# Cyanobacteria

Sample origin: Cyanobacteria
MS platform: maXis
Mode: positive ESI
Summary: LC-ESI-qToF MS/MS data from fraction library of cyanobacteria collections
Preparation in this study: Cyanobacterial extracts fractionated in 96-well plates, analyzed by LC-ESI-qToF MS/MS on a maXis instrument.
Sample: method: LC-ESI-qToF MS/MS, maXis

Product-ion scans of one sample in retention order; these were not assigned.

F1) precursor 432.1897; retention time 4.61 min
192.065 = 100, 226.960 = 100, 352.715 = 83,
410.168 = 74, 323.269 = 67, 178.064 = 65,
189.169 = 65, 226.065 = 64, 365.178 = 63,
298.920 = 61, 430.165 = 59, 408.723 = 56,
207.202 = 54, 253.993 = 52, 399.208 = 52,
353.128 = 51, 398.230 = 51, 168.912 = 49,
266.808 = 49, 389.908 = 49, 413.710 = 49,
416.171 = 49

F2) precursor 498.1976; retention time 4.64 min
228.042 = 100, 496.242 = 53, 478.226 = 30,
172.016 = 27, 495.234 = 26, 479.230 = 17,
480.226 = 16, 144.018 = 16, 452.216 = 15,
481.225 = 14, 183.022 = 14, 253.166 = 11,
330.884 = 11, 164.070 = 11, 394.223 = 11,
442.251 = 11, 118.065 = 10, 142.049 = 10,
103.057 = 9, 158.002 = 9, 226.953 = 9,
228.086 = 9

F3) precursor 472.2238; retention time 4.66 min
165.011 = 100, 424.226 = 89, 388.198 = 71,
167.007 = 70, 439.244 = 68, 425.222 = 59,
452.254 = 55, 438.235 = 51, 420.230 = 49,
178.092 = 48, 470.262 = 45, 426.223 = 44,
220.053 = 41, 200.048 = 40, 218.058 = 40,
440.225 = 37, 442.211 = 35, 384.253 = 35,
417.255 = 35, 155.022 = 34, 400.852 = 33,
146.060 = 32

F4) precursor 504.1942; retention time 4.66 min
228.043 = 100, 230.040 = 66, 200.048 = 30,
207.173 = 26, 210.033 = 25, 452.217 = 23,
229.042 = 22, 182.036 = 21, 484.244 = 20,
212.029 = 16, 246.057 = 16, 202.042 = 14,
436.201 = 14, 164.072 = 13, 172.015 = 13,
487.241 = 12, 154.036 = 12, 115.868 = 11,
434.207 = 11, 144.022 = 10, 201.032 = 9,
424.140 = 9

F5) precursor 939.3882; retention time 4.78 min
480.234 = 100, 478.235 = 85, 479.237 = 52,
481.235 = 44, 482.237 = 7

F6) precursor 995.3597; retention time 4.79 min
540.204 = 100, 438.172 = 50, 494.196 = 46,
478.233 = 32, 542.201 = 32, 432.197 = 22,
440.172 = 21, 543.205 = 21, 434.194 = 21,
541.206 = 20, 496.197 = 16, 495.199 = 14,
439.174 = 13, 433.204 = 10, 479.233 = 9,
497.199 = 8, 410.177 = 8, 544.196 = 8,
420.161 = 7, 468.202 = 7, 435.204 = 6,
442.178 = 5

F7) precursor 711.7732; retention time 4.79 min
484.211 = 100, 483.214 = 92, 424.227 = 88,
482.227 = 50, 484.712 = 50, 456.250 = 49,
426.218 = 48, 482.738 = 46, 510.172 = 39,
483.716 = 38, 513.175 = 37, 455.244 = 30,
388.245 = 23, 512.159 = 21, 457.247 = 21,
453.724 = 21, 442.173 = 19, 475.211 = 19,
476.731 = 19, 432.202 = 17, 147.042 = 16,
494.192 = 16

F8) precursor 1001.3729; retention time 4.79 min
478.234 = 100, 480.230 = 35, 479.235 = 24,
542.200 = 18, 543.206 = 12, 540.205 = 11,
481.233 = 11, 496.199 = 9, 541.205 = 8,
440.173 = 7, 546.219 = 7, 438.169 = 6,
494.203 = 6, 344.148 = 5, 495.204 = 5,
497.202 = 5, 480.298 = 4, 442.166 = 4,
456.181 = 3, 432.198 = 3, 434.193 = 3,
371.158 = 3

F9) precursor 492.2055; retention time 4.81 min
456.258 = 100, 432.224 = 96, 194.997 = 94,
220.058 = 94, 464.219 = 92, 248.986 = 90,
332.954 = 86, 446.126 = 86, 378.438 = 80,
122.916 = 78, 202.042 = 78, 438.179 = 78,
490.019 = 78, 258.040 = 76, 462.232 = 76,
478.240 = 76, 489.278 = 76, 302.010 = 73,
405.207 = 73, 426.219 = 73, 274.142 = 71,
290.208 = 71

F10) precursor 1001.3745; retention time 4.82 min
478.232 = 100, 479.239 = 26, 480.232 = 21,
540.201 = 13, 542.197 = 12, 494.200 = 10,
496.195 = 10, 481.234 = 8, 543.208 = 6,
439.173 = 6, 495.198 = 6, 440.173 = 6,
541.200 = 5, 436.208 = 5, 442.174 = 5,
456.183 = 5, 546.222 = 5, 497.193 = 5,
434.199 = 4, 456.251 = 4, 543.173 = 4,
458.258 = 4

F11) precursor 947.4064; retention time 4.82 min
492.247 = 100, 494.206 = 78, 478.233 = 43,
494.243 = 30, 493.250 = 23, 496.204 = 18,
479.238 = 14, 495.215 = 13, 480.232 = 13,
218.062 = 4, 497.206 = 4, 424.223 = 4,
456.246 = 3, 425.226 = 3, 518.164 = 2,
488.258 = 2, 406.209 = 2, 498.244 = 2,
697.847 = 2, 454.237 = 2, 696.835 = 2

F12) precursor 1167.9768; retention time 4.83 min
484.209 = 100, 456.253 = 89, 483.713 = 85,
424.223 = 78, 711.836 = 77, 712.333 = 72,
510.169 = 68, 483.212 = 66, 712.830 = 63,
713.331 = 56, 710.833 = 54, 512.170 = 53,
458.250 = 49, 711.333 = 46, 513.176 = 45,
520.169 = 43, 484.711 = 42, 511.173 = 31,
475.225 = 30, 485.208 = 29, 476.223 = 27,
482.232 = 26

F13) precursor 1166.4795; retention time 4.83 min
476.221 = 100, 711.832 = 89, 456.250 = 87,
424.226 = 73, 705.342 = 70, 712.328 = 69,
483.209 = 66, 476.725 = 59, 478.226 = 58,
477.726 = 56, 477.223 = 54, 710.834 = 54,
712.833 = 53, 510.170 = 53, 704.846 = 50,
484.211 = 49, 711.336 = 43, 705.852 = 40,
483.716 = 40, 484.712 = 38, 513.179 = 36,
475.227 = 34

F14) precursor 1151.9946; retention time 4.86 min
475.224 = 100, 475.725 = 41, 702.844 = 26,
476.225 = 22, 703.346 = 20, 468.233 = 18,
703.847 = 14, 467.235 = 12, 456.252 = 8,
467.737 = 7, 480.213 = 7, 704.350 = 6,
469.236 = 6, 479.221 = 5, 476.723 = 5,
695.858 = 5, 494.198 = 5, 457.251 = 5,
478.226 = 5, 424.223 = 5, 469.735 = 5,
694.866 = 5

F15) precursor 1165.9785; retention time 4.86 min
476.222 = 100, 476.724 = 81, 456.250 = 49,
477.224 = 47, 711.829 = 44, 424.224 = 43,
705.352 = 40, 483.210 = 33, 510.170 = 32,
483.711 = 32, 711.336 = 32, 475.224 = 31,
704.846 = 30, 475.725 = 30, 458.247 = 28,
710.836 = 27, 484.210 = 27, 477.721 = 23,
712.337 = 20, 705.848 = 19, 484.710 = 18,
712.833 = 18

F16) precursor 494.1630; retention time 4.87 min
492.248 = 100, 164.075 = 7, 361.140 = 7,
240.093 = 6, 237.072 = 6, 236.017 = 5,
304.051 = 5, 342.167 = 5, 448.235 = 5,
461.210 = 5, 432.232 = 5, 416.176 = 5,
207.183 = 5, 491.689 = 5, 442.222 = 4,
472.302 = 4, 396.241 = 4, 447.174 = 4,
285.966 = 4, 472.661 = 4, 217.989 = 4,
400.252 = 4

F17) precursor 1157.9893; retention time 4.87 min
475.224 = 100, 476.224 = 81, 475.726 = 59,
703.846 = 37, 702.847 = 35, 476.726 = 35,
704.345 = 23, 703.348 = 23, 477.223 = 21,
704.847 = 17, 705.346 = 12, 456.249 = 10,
478.222 = 8, 477.727 = 8, 494.199 = 4,
705.842 = 4, 706.350 = 4, 496.193 = 4,
424.227 = 4, 931.971 = 4, 495.198 = 3,
932.464 = 3

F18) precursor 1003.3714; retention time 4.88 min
478.233 = 100, 480.231 = 38, 479.237 = 36,
481.235 = 11, 542.202 = 7, 546.217 = 5,
543.206 = 5, 440.176 = 5, 547.217 = 4,
496.194 = 3, 434.190 = 3, 544.198 = 3,
497.193 = 3, 545.200 = 3, 548.340 = 3,
548.215 = 2, 498.201 = 2

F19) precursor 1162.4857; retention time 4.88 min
475.226 = 100, 476.224 = 88, 475.726 = 79,
703.847 = 53, 476.725 = 52, 477.224 = 37,
704.844 = 32, 704.346 = 30, 703.347 = 25,
702.843 = 23, 705.341 = 19, 456.247 = 13,
478.223 = 9, 705.842 = 9, 494.199 = 8,
483.213 = 8, 424.226 = 8, 477.726 = 6,
931.969 = 6, 496.197 = 5, 932.967 = 5,
482.232 = 5

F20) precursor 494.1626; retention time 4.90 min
492.247 = 100, 226.052 = 8, 479.238 = 8,
492.307 = 8, 465.262 = 5, 265.105 = 5,
419.210 = 5, 466.246 = 5, 469.194 = 5,
240.041 = 5, 492.422 = 5, 341.656 = 5,
459.413 = 5, 273.142 = 4, 485.487 = 4,
492.166 = 4, 386.455 = 4, 220.934 = 4,
222.068 = 4, 275.161 = 4, 340.051 = 4,
354.272 = 4

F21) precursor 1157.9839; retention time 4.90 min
475.226 = 100, 476.225 = 76, 475.727 = 45,
476.724 = 44, 703.844 = 44, 702.843 = 34,
703.345 = 32, 704.842 = 23, 704.345 = 22,
477.222 = 21, 705.342 = 14, 494.196 = 12,
456.247 = 9, 477.725 = 8, 496.199 = 8,
705.845 = 7, 932.463 = 6, 457.260 = 5,
931.464 = 5, 478.229 = 5, 424.225 = 4,
933.471 = 4

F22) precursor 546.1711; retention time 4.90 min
478.232 = 100, 480.227 = 30, 479.236 = 28,
498.198 = 8, 424.235 = 8, 481.233 = 8,
499.174 = 8, 210.155 = 7, 476.211 = 7,
278.103 = 6, 480.358 = 6, 204.787 = 6,
288.087 = 6, 323.213 = 6, 510.189 = 6,
310.171 = 6, 426.230 = 6, 341.005 = 5,
478.167 = 5, 179.024 = 5, 210.037 = 5,
456.263 = 5

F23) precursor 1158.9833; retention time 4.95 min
475.223 = 100, 476.224 = 98, 475.727 = 59,
703.845 = 50, 476.724 = 44, 704.347 = 41,
702.844 = 36, 704.841 = 34, 477.225 = 31,
477.718 = 30, 703.346 = 27, 456.250 = 17,
705.348 = 14, 494.200 = 13, 932.489 = 12,
705.848 = 11, 479.228 = 9, 931.465 = 8,
496.199 = 8, 932.982 = 8, 930.961 = 7,
420.272 = 7

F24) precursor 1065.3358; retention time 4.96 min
478.232 = 100, 608.189 = 50, 480.234 = 33,
610.183 = 32, 479.232 = 26, 564.180 = 18,
432.201 = 15, 542.238 = 13, 562.179 = 13,
494.183 = 11, 606.371 = 11, 609.200 = 11,
496.196 = 10, 476.232 = 9, 566.193 = 9,
588.183 = 9, 606.150 = 9, 517.175 = 8,
613.265 = 8, 607.372 = 8, 433.189 = 7,
454.188 = 7

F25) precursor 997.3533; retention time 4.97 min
478.233 = 100, 540.204 = 66, 438.168 = 45,
542.202 = 36, 494.196 = 34, 541.206 = 33,
479.236 = 30, 439.174 = 25, 480.231 = 23,
440.168 = 22, 432.196 = 18, 496.198 = 15,
495.202 = 15, 456.182 = 14, 457.202 = 9,
374.201 = 8, 434.198 = 7, 433.200 = 7,
538.215 = 7, 441.156 = 7, 410.180 = 6,
435.196 = 6

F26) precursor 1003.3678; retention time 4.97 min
478.231 = 100, 480.230 = 36, 479.233 = 31,
481.232 = 23, 546.219 = 14, 542.201 = 8,
543.203 = 5, 479.996 = 5, 545.196 = 5,
149.095 = 4, 500.202 = 4, 482.237 = 4,
544.198 = 4, 480.304 = 4, 508.258 = 4,
548.296 = 4, 442.166 = 4, 295.172 = 4,
471.286 = 4, 549.228 = 3, 498.195 = 3,
552.317 = 3

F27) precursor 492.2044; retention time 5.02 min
490.241 = 100, 490.281 = 58, 279.192 = 43,
457.240 = 40, 458.194 = 35, 207.143 = 35,
409.165 = 34, 379.214 = 33, 465.216 = 31,
147.018 = 31, 165.018 = 31, 238.019 = 30,
278.207 = 30, 398.189 = 30, 471.214 = 30,
446.191 = 30, 458.310 = 29, 156.001 = 28,
217.045 = 28, 388.156 = 28, 143.145 = 27,
443.203 = 27

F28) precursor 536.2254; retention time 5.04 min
494.199 = 100, 342.155 = 33, 534.297 = 32,
466.272 = 30, 432.196 = 26, 280.154 = 26,
438.172 = 26, 176.042 = 24, 312.185 = 24,
358.220 = 20, 155.004 = 19, 294.181 = 19,
186.020 = 18, 406.150 = 18, 484.209 = 18,
514.189 = 18, 234.025 = 18, 414.219 = 18,
480.249 = 18, 296.189 = 18, 379.168 = 18,
267.183 = 17

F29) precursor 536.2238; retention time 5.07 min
494.197 = 100, 466.266 = 74, 280.162 = 71,
438.165 = 51, 342.156 = 48, 478.237 = 42,
432.202 = 37, 534.301 = 37, 495.196 = 36,
467.270 = 34, 218.011 = 32, 500.298 = 32,
465.058 = 31, 173.014 = 30, 410.174 = 30,
432.722 = 29, 209.159 = 28, 298.138 = 28,
409.245 = 28, 533.360 = 28, 319.202 = 27,
393.092 = 27

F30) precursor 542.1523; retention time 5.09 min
494.198 = 100, 478.234 = 76, 496.199 = 43,
495.205 = 33, 539.276 = 22, 374.204 = 21,
294.172 = 19, 507.501 = 16, 498.489 = 13,
438.172 = 13, 342.155 = 12, 262.147 = 12,
432.198 = 12, 420.150 = 12, 312.186 = 10,
497.199 = 10, 540.280 = 10, 314.201 = 10,
343.154 = 10, 540.208 = 10, 499.510 = 9,
362.167 = 9

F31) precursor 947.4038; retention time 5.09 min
492.248 = 100, 478.233 = 66, 493.250 = 30,
494.242 = 30, 480.231 = 20, 479.236 = 16,
496.202 = 10, 495.245 = 7, 481.231 = 6,
488.254 = 4, 458.256 = 4, 456.254 = 3,
492.337 = 3, 426.219 = 3, 703.830 = 3,
944.011 = 3, 466.264 = 2, 420.422 = 2,
314.007 = 2, 311.695 = 2, 419.863 = 2,
240.282 = 2

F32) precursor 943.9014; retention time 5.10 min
492.248 = 100, 478.233 = 98, 480.231 = 35,
494.247 = 28, 493.249 = 25, 479.235 = 24,
481.232 = 14, 494.204 = 11, 482.244 = 10,
456.244 = 7, 489.251 = 7, 484.233 = 6,
488.266 = 6, 486.280 = 6, 424.230 = 5,
516.304 = 5, 183.065 = 5, 495.247 = 5,
702.841 = 5, 460.233 = 5, 557.200 = 5,
476.225 = 4

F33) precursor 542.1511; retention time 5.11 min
494.198 = 100, 478.232 = 86, 496.197 = 37,
495.202 = 34, 539.273 = 25, 392.208 = 24,
540.207 = 23, 360.158 = 22, 456.179 = 22,
294.177 = 20, 438.177 = 19, 540.276 = 18,
512.209 = 18, 181.965 = 17, 498.487 = 17,
420.154 = 17, 440.170 = 17, 439.165 = 16,
374.193 = 16, 480.486 = 15, 312.188 = 15,
497.196 = 14

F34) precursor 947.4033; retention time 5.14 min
492.248 = 100, 478.233 = 78, 494.246 = 48,
494.207 = 33, 493.252 = 30, 480.232 = 25,
479.235 = 22, 495.216 = 13, 488.274 = 12,
456.250 = 9, 496.201 = 9, 481.233 = 6,
486.275 = 6, 943.978 = 6, 265.112 = 5,
490.721 = 5, 460.230 = 5, 944.462 = 4,
492.375 = 4, 328.123 = 4, 496.109 = 4,
440.164 = 4

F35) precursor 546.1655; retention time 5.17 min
478.231 = 100, 479.234 = 39, 480.231 = 32,
497.207 = 13, 343.145 = 13, 544.216 = 12,
184.055 = 10, 220.013 = 9, 480.277 = 9,
508.248 = 8, 444.164 = 8, 478.178 = 8,
499.172 = 8, 312.187 = 7, 382.173 = 7,
428.144 = 7, 434.160 = 7, 173.045 = 7,
258.077 = 7, 277.176 = 7, 193.024 = 7,
486.481 = 7

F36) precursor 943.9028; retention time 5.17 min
492.246 = 100, 478.232 = 65, 480.232 = 35,
494.208 = 23, 494.250 = 20, 481.228 = 18,
493.246 = 16, 482.231 = 15, 483.241 = 13,
489.261 = 12, 495.196 = 11, 479.240 = 10,
488.267 = 8, 484.714 = 7, 179.073 = 7,
476.204 = 7, 487.706 = 6, 426.220 = 6,
458.237 = 6, 702.873 = 6, 459.257 = 6,
354.187 = 6

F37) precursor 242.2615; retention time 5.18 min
235.112 = 100, 227.103 = 69, 190.064 = 68,
196.127 = 62, 210.107 = 60, 182.189 = 56,
215.020 = 56, 165.131 = 55, 197.017 = 55,
240.057 = 55, 127.922 = 54, 204.127 = 53,
163.081 = 52, 166.073 = 51, 217.104 = 51,
171.122 = 44, 225.104 = 44, 230.945 = 44,
140.140 = 43, 226.117 = 43, 49.056 = 42,
180.985 = 40

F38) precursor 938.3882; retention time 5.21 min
480.231 = 100, 478.233 = 95, 479.237 = 62,
481.234 = 29, 482.235 = 6

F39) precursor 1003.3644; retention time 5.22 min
478.232 = 100, 479.239 = 55, 480.236 = 23,
546.219 = 22, 481.232 = 17, 494.192 = 13,
496.198 = 12, 543.214 = 12, 550.312 = 9,
133.084 = 9, 335.404 = 8, 455.164 = 8,
548.204 = 8, 552.315 = 8, 214.039 = 8,
413.232 = 8, 377.114 = 8, 467.279 = 8,
483.189 = 8, 567.105 = 8, 510.173 = 7,
544.192 = 7

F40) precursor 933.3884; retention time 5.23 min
478.234 = 100, 479.237 = 27, 480.231 = 26,
481.232 = 8

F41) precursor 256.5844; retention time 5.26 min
207.175 = 100, 189.162 = 79, 190.169 = 72,
123.116 = 47, 241.097 = 44, 135.116 = 43,
224.200 = 41, 149.100 = 38, 141.091 = 38,
125.135 = 37, 214.097 = 36, 198.027 = 35,
205.103 = 35, 133.104 = 35, 225.188 = 34,
165.054 = 32, 165.123 = 31, 205.024 = 30,
109.101 = 29, 191.171 = 29, 209.015 = 29,
176.040 = 29

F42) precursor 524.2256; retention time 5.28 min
522.251 = 100, 522.225 = 92, 522.163 = 79,
492.198 = 78, 478.225 = 72, 492.248 = 70,
433.716 = 64, 499.004 = 63, 210.066 = 62,
475.227 = 59, 298.172 = 57, 437.209 = 56,
464.813 = 56, 449.198 = 55, 118.046 = 53,
408.898 = 53, 460.191 = 53, 163.142 = 52,
209.075 = 52, 443.246 = 52, 491.209 = 52,
164.071 = 51

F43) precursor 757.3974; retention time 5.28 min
478.229 = 100, 479.245 = 25, 301.169 = 22,
480.264 = 19, 192.069 = 19, 541.281 = 18,
266.101 = 17, 609.754 = 16, 498.794 = 15,
214.039 = 15, 456.238 = 15, 394.185 = 14,
147.045 = 14, 194.109 = 14, 481.219 = 14,
313.208 = 13, 342.154 = 13, 418.877 = 13,
445.158 = 13, 468.191 = 13, 242.288 = 13,
480.229 = 13

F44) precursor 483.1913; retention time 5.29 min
480.231 = 100, 481.232 = 48, 230.058 = 3,
479.229 = 2, 232.053 = 2

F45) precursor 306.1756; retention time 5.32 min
258.109 = 100, 223.114 = 91, 262.146 = 76,
247.088 = 62, 202.969 = 59, 257.113 = 54,
257.039 = 52, 190.981 = 51, 248.103 = 50,
266.036 = 49, 217.966 = 48, 260.194 = 48,
304.309 = 48, 299.138 = 47, 232.020 = 45,
249.097 = 45, 281.156 = 45, 172.091 = 44,
220.926 = 44, 304.135 = 44, 287.086 = 43,
303.196 = 43

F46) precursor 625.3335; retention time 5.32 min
371.162 = 100, 500.742 = 100, 499.759 = 74,
498.252 = 66, 479.235 = 64, 242.279 = 61,
258.979 = 61, 482.211 = 60, 322.041 = 58,
488.238 = 57, 499.278 = 57, 199.095 = 56,
372.172 = 56, 351.097 = 53, 239.164 = 52,
389.262 = 50, 428.226 = 50, 533.196 = 50,
583.292 = 50, 140.081 = 49, 335.291 = 48,
443.141 = 48

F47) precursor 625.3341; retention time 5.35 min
478.232 = 100, 498.243 = 84, 500.255 = 61,
480.231 = 51, 537.842 = 50, 424.230 = 44,
492.746 = 44, 348.113 = 39, 133.999 = 39,
407.162 = 39, 277.183 = 37, 285.009 = 37,
495.006 = 37, 372.233 = 36, 621.291 = 36,
408.038 = 35, 513.271 = 35, 214.115 = 33,
459.658 = 33, 606.059 = 33, 623.339 = 33,
147.044 = 33

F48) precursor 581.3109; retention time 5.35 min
301.172 = 100, 295.159 = 77, 363.668 = 72,
300.120 = 64, 287.143 = 61, 469.225 = 58,
302.189 = 56, 322.116 = 56, 171.987 = 54,
363.069 = 54, 495.183 = 54, 301.003 = 53,
321.174 = 53, 456.196 = 53, 463.227 = 53,
581.307 = 53, 330.195 = 52, 518.173 = 52,
170.090 = 51, 530.182 = 51, 171.067 = 49,
477.220 = 49

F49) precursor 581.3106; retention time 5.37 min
509.220 = 100, 263.017 = 95, 578.331 = 92,
255.154 = 89, 523.262 = 89, 567.744 = 89,
295.186 = 85, 489.218 = 85, 215.085 = 84,
432.883 = 82, 265.144 = 81, 309.153 = 81,
574.177 = 79, 148.040 = 74, 441.178 = 74,
579.347 = 74, 127.039 = 73, 577.362 = 73,
112.051 = 71, 393.206 = 71, 494.191 = 71,
459.142 = 69

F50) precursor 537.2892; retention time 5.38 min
534.257 = 100, 494.194 = 55, 279.194 = 50,
280.199 = 42, 312.186 = 42, 374.192 = 37,
312.081 = 36, 489.478 = 31, 505.218 = 30,
534.345 = 30, 336.067 = 29, 281.154 = 28,
392.086 = 28, 201.057 = 28, 489.548 = 28,
466.262 = 27, 198.069 = 27, 507.461 = 27,
204.033 = 26, 382.161 = 26, 219.102 = 25,
295.183 = 25

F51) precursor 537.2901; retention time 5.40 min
432.196 = 100, 342.154 = 77, 494.197 = 76,
429.240 = 73, 327.150 = 69, 200.104 = 65,
318.242 = 64, 261.090 = 61, 416.209 = 61,
298.161 = 59, 171.060 = 58, 220.967 = 58,
313.193 = 58, 330.185 = 58, 340.150 = 58,
451.292 = 58, 518.104 = 58, 516.493 = 57,
408.218 = 56, 503.198 = 56, 528.485 = 56,
199.094 = 55

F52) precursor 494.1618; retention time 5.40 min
492.243 = 100, 418.254 = 28, 476.255 = 28,
432.288 = 26, 491.279 = 26, 95.085 = 26,
275.165 = 26, 383.166 = 26, 415.098 = 26,
370.201 = 25, 491.758 = 24, 434.267 = 23,
440.288 = 23, 481.948 = 23, 430.217 = 22,
137.059 = 22, 411.096 = 22, 237.119 = 21,
437.712 = 21, 490.271 = 21, 97.063 = 20,
165.008 = 20

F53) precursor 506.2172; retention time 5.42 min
503.280 = 100, 504.254 = 95, 439.174 = 90,
504.213 = 64, 345.082 = 58, 184.941 = 51,
201.094 = 51, 396.337 = 51, 158.968 = 50,
346.048 = 49, 426.153 = 48, 145.017 = 47,
488.197 = 45, 147.045 = 42, 229.165 = 42,
244.057 = 42, 422.207 = 42, 424.221 = 42,
378.448 = 41, 477.694 = 41, 406.138 = 40,
459.172 = 40

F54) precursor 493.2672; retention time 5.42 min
490.254 = 100, 462.285 = 96, 294.182 = 85,
205.257 = 70, 287.148 = 68, 337.905 = 68,
459.265 = 67, 171.067 = 63, 353.753 = 61,
126.094 = 59, 134.059 = 58, 262.101 = 58,
182.033 = 57, 247.103 = 57, 259.126 = 57,
288.928 = 57, 382.189 = 57, 423.144 = 57,
252.093 = 56, 464.268 = 56, 491.302 = 56,
198.032 = 54

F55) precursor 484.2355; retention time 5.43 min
481.232 = 100, 482.239 = 38, 165.009 = 38,
482.273 = 21, 452.255 = 21, 167.011 = 18,
434.249 = 14, 454.253 = 12, 147.044 = 12,
453.259 = 11, 146.060 = 11, 165.177 = 11,
192.103 = 11, 175.077 = 10, 484.240 = 10,
246.091 = 10, 167.986 = 10, 480.228 = 10,
342.154 = 9, 372.671 = 9, 416.409 = 9,
156.024 = 9

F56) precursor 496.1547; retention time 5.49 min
493.312 = 100, 494.214 = 57, 494.318 = 43,
448.236 = 9, 396.202 = 9, 261.222 = 8,
430.948 = 8, 460.225 = 8, 203.088 = 8,
401.152 = 8, 468.177 = 8, 243.156 = 8,
474.207 = 8, 196.055 = 8, 350.899 = 8,
393.186 = 8, 360.151 = 7, 424.245 = 7,
170.952 = 7, 277.928 = 7, 363.967 = 7,
148.040 = 7

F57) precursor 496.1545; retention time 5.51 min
493.310 = 100, 494.207 = 68, 494.317 = 33,
460.219 = 26, 439.186 = 17, 198.035 = 17,
434.225 = 16, 165.007 = 16, 238.954 = 15,
447.208 = 15, 436.101 = 15, 433.387 = 14,
423.130 = 14, 266.088 = 14, 275.336 = 14,
173.096 = 14, 444.225 = 14, 167.054 = 13,
395.141 = 13, 224.197 = 13, 433.674 = 13,
194.042 = 12

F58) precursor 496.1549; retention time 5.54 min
494.207 = 100, 493.311 = 63, 460.232 = 17,
494.313 = 17, 303.285 = 11, 208.069 = 11,
140.078 = 11, 242.283 = 11, 445.732 = 10,
169.092 = 10, 405.745 = 10, 493.598 = 10,
187.147 = 10, 214.166 = 10, 493.390 = 10,
380.191 = 10, 240.087 = 9, 323.986 = 9,
428.024 = 9, 436.185 = 9, 226.959 = 9,
382.997 = 9

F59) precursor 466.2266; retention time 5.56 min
464.243 = 100, 463.271 = 87, 240.880 = 77,
420.242 = 74, 85.116 = 73, 284.874 = 69,
447.183 = 69, 243.954 = 68, 327.236 = 68,
432.232 = 63, 294.701 = 62, 367.861 = 62,
442.184 = 62, 165.010 = 60, 193.090 = 60,
209.026 = 60, 439.161 = 60, 251.025 = 59,
423.170 = 59, 448.101 = 58, 354.179 = 56,
404.099 = 56

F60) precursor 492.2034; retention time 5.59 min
288.924 = 100, 490.680 = 94, 444.939 = 89,
123.119 = 74, 142.042 = 74, 437.187 = 73,
460.195 = 70, 270.105 = 69, 387.152 = 69,
383.148 = 67, 394.852 = 66, 155.031 = 63,
212.058 = 63, 246.084 = 63, 490.321 = 63,
414.279 = 61, 200.101 = 60, 216.020 = 60,
349.201 = 60, 381.305 = 60, 401.160 = 60,
425.315 = 60

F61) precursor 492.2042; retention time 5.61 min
97.102 = 100, 364.169 = 98, 458.179 = 98,
490.279 = 95, 490.232 = 89, 459.303 = 88,
232.047 = 86, 367.149 = 86, 396.887 = 86,
435.682 = 83, 443.203 = 82, 220.066 = 78,
407.229 = 77, 316.002 = 75, 450.695 = 74,
461.173 = 72, 240.040 = 71, 471.207 = 71,
223.123 = 69, 372.966 = 69, 460.192 = 68,
225.190 = 66

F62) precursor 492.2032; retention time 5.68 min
458.185 = 100, 460.182 = 53, 254.017 = 40,
459.195 = 38, 490.219 = 34, 490.272 = 34,
432.246 = 29, 464.266 = 28, 162.051 = 27,
424.905 = 27, 325.665 = 25, 448.063 = 25,
419.973 = 25, 444.175 = 25, 288.882 = 23,
288.917 = 23, 295.125 = 23, 236.065 = 22,
368.698 = 22, 208.063 = 22, 376.943 = 21,
461.182 = 21

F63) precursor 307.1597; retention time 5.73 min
261.119 = 100, 305.152 = 87, 245.102 = 76,
179.123 = 64, 245.751 = 58, 230.117 = 57,
252.115 = 56, 270.129 = 56, 183.065 = 53,
293.183 = 52, 123.095 = 50, 143.145 = 50,
281.039 = 50, 288.145 = 50, 219.980 = 49,
260.117 = 49, 277.127 = 48, 282.027 = 48,
163.038 = 47, 191.000 = 47, 203.105 = 46,
256.102 = 44
